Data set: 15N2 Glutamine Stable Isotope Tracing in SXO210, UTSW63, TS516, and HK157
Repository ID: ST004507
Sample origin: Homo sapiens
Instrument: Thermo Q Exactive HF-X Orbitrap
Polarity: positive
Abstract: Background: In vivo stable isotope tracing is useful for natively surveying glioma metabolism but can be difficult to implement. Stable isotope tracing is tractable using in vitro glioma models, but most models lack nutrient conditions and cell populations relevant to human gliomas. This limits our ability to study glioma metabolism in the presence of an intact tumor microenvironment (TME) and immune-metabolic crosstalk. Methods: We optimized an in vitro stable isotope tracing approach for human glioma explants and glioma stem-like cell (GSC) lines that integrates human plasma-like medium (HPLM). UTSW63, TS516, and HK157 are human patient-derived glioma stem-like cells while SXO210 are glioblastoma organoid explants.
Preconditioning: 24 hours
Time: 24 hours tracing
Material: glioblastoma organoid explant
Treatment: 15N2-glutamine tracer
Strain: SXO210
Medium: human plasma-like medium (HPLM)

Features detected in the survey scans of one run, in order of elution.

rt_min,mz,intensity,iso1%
7.99,311.133,1.3e5,-
7.99,300.467,1.2e5,-
7.99,360.149,1.1e5,-
7.99,213.159,1.1e5,-
7.99,731.995,7.4e4,-
8.01,80.948,6.6e5,-
8.01,365.104,2.7e5,-
8.01,97.076,1.6e5,-
8.01,124.039,1.3e5,-
8.01,300.470,1.2e5,-
8.01,246.205,1.0e5,-
8.01,213.094,9.1e4,-
8.01,77.876,8.9e4,-
8.03,403.178,9.4e4,-
8.03,102.034,7.5e4,-
8.05,248.058,1.9e5,-
8.05,502.372,1.3e5,-
8.05,430.087,1.3e5,-
8.05,392.870,7.1e4,-
8.05,172.116,6.8e4,-
8.07,101.071,2.2e5,-
8.07,195.122,8.6e4,-
8.07,113.090,7.3e4,-
8.07,110.060,6.6e4,-
8.09,106.107,7.2e5,-
8.09,86.096,1.9e5,-
8.09,105.042,1.9e5,-
8.09,347.033,1.2e5,-
8.09,100.075,1.1e5,-
8.09,105.066,1.1e5,-
8.09,252.143,6.6e4,-
8.09,306.911,5.8e4,-
8.09,305.017,5.2e4,-
8.09,182.190,3.7e4,-
8.09,264.926,3.6e4,-
8.10,171.112,7.0e5,-
8.10,106.067,5.7e5,-
8.10,87.044,1.4e5,-
8.10,130.159,9.9e4,-
8.10,262.040,9.5e4,-
